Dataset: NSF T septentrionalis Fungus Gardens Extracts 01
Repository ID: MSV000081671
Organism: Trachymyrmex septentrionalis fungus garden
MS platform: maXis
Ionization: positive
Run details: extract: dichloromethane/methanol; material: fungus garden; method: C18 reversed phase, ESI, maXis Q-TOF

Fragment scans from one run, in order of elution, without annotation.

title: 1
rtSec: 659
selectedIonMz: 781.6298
mz: [184.0732,246.1493,274.1381,290.1434,292.1532,316.1205,318.1303,336.1453,354.1573,392.2090]
height: [47,41,8,33,13,27,35,100,11,11]

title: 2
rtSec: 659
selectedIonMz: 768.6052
mz: [250.1476,276.1297,278.1378,304.1173,322.1302,335.2137,340.1447,378.1852,424.2782,480.3308]
height: [28,30,100,43,92,28,34,24,36,28]

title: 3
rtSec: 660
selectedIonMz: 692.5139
mz: [191.1905,276.2427,575.5056,577.3721,579.3862,580.3928,689.4989,690.5015,690.5554,692.5130]
height: [4,4,11,10,30,8,40,26,10,100]

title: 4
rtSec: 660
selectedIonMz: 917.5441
mz: [534.2257,593.2787,620.2646,621.2549,641.2838,649.2711,899.5333,900.5364,901.5328,917.5359]
height: [40,16,77,32,24,19,47,50,18,100]

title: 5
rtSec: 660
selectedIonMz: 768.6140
mz: [250.1451,276.1226,277.1278,278.1370,304.1178,322.1282,350.2024,424.2656,480.3498,748.6255]
height: [31,29,17,100,15,79,15,15,17,15]

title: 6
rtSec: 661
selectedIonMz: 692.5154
mz: [465.2450,575.5247,577.3656,578.3777,579.3848,580.3954,597.4858,689.4945,690.4979,692.5161]
height: [4,7,10,5,36,7,3,52,45,100]

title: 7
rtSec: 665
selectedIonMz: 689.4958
mz: [241.0805,242.0795,299.1011,315.1519,397.3948,552.3417,577.3968,626.5222,686.5388,689.4957]
height: [8,8,9,12,8,7,26,9,8,100]

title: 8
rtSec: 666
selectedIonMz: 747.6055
mz: [177.1655,195.0031,244.1906,257.2274,275.1535,662.5380,733.5366,744.6477,745.5942,747.6077]
height: [8,24,7,8,7,8,12,7,13,100]

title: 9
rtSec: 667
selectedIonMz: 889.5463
mz: [467.2664,534.2609,577.2393,593.2741,594.2729,609.2678,609.4443,886.6672,887.5620,889.5497]
height: [10,9,10,23,19,9,8,9,15,100]

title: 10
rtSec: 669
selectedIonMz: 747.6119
mz: [429.3299,493.2793,530.4868,555.4228,563.3743,685.4896,709.3764,745.4740,745.5924,747.6104]
height: [5,6,6,7,6,7,8,6,16,100]

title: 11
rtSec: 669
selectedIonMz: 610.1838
mz: [239.0946,266.9972,268.9773,281.0544,285.0105,299.0621,355.0692,356.0698,357.0698,418.9939]
height: [43,16,16,21,45,66,100,28,29,16]

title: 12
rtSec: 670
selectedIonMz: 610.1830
mz: [221.0849,239.0954,266.9978,285.0086,299.0607,355.0689,356.0700,357.0645,415.0378,418.9929]
height: [15,42,18,41,43,100,36,22,19,24]

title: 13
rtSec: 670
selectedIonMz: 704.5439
mz: [268.1362,286.1432,304.1546,322.1641,350.1634,434.2908,462.2899,463.2768,639.5024,704.5446]
height: [28,60,56,100,69,80,31,34,29,43]

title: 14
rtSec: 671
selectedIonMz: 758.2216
mz: [184.0737,225.0458,239.0940,281.0533,299.0621,341.0168,344.9785,355.0675,359.0285,415.0382]
height: [47,22,26,34,100,38,24,55,76,50]

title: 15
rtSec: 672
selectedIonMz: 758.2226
mz: [184.0739,225.0410,239.0949,281.0505,299.0602,300.0628,355.0687,359.0294,415.0361,416.0371]
height: [44,30,29,48,100,32,41,82,57,29]

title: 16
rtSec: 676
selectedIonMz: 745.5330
mz: [433.3101,434.3079,505.3217,524.3041,554.5081,633.4938,742.6510,743.5206,743.5622,745.5413]
height: [100,19,16,24,17,15,19,18,23,54]

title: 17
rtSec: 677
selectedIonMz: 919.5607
mz: [589.2509,593.2703,621.2325,638.2646,641.2996,691.3220,903.5372,916.5301,917.6801,919.5638]
height: [100,52,34,34,81,41,39,40,37,89]

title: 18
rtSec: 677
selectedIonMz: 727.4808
mz: [225.1682,262.2217,577.5012,695.5677,707.5048,708.6421,713.5723,725.4965,725.5461,727.4781]
height: [10,10,9,11,12,12,11,15,9,100]

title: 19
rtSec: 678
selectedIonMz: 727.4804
mz: [181.1000,283.2330,335.1471,359.1310,541.3380,619.4616,685.4180,707.4998,725.4648,727.4807]
height: [11,10,11,14,11,12,13,12,16,100]

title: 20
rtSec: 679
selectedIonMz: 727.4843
mz: [199.0359,277.2104,414.3398,423.3583,431.3809,452.2085,683.6176,694.5607,708.4937,727.4764]
height: [12,9,8,9,11,9,9,9,8,100]

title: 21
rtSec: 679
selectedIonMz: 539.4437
mz: [172.9936,189.0165,203.0216,254.2460,273.1848,281.2931,282.2793,283.2816,299.3178,474.3917]
height: [9,8,13,9,9,41,100,21,10,5]

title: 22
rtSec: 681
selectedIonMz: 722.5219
mz: [495.2651,496.2695,551.3280,552.3311,607.3895,608.3925,609.4035,663.4465,664.4568,685.4381]
height: [56,18,100,29,58,32,12,15,12,44]

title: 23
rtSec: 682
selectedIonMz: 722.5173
mz: [439.2028,495.2668,496.2744,551.3281,552.3321,607.3903,608.3916,609.3954,663.4536,685.4321]
height: [9,71,17,100,40,75,21,9,16,47]

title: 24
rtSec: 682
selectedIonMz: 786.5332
mz: [184.0742,495.2644,551.3298,552.3356,607.3922,608.3957,609.4037,663.4567,664.4531,665.3107]
height: [26,80,100,82,97,44,21,35,32,17]

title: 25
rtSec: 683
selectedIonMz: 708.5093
mz: [495.2692,496.2810,551.3264,552.3250,607.3928,609.4335,663.4614,686.4394,705.4637,705.4976]
height: [35,21,71,26,100,26,21,26,35,28]

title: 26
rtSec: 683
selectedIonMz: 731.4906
mz: [495.2659,496.2694,551.3274,607.3934,647.4144,686.4330,687.4439,688.4412,692.4056,729.5786]
height: [15,14,19,30,28,100,86,38,15,17]

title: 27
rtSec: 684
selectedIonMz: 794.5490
mz: [495.2656,496.2594,551.3287,552.3350,607.3931,607.4388,608.3920,609.3907,663.4470,664.4574]
height: [30,17,95,39,100,26,52,12,47,17]

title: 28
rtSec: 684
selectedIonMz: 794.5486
mz: [495.2651,496.2599,551.3298,552.3414,607.3920,608.3881,609.4014,663.4550,664.4482,665.4561]
height: [29,13,100,35,84,46,12,55,24,10]

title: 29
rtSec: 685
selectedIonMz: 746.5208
mz: [439.2001,495.2599,551.3297,551.4974,607.3885,685.4272,686.4499,687.5591,743.5345,744.5403]
height: [23,28,90,32,36,100,49,26,33,35]

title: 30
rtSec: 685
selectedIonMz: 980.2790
mz: [239.0944,299.0633,300.0589,355.0673,359.0246,415.0390,429.0886,430.0907,503.1112,504.1031]
height: [37,69,26,78,57,26,100,28,37,22]
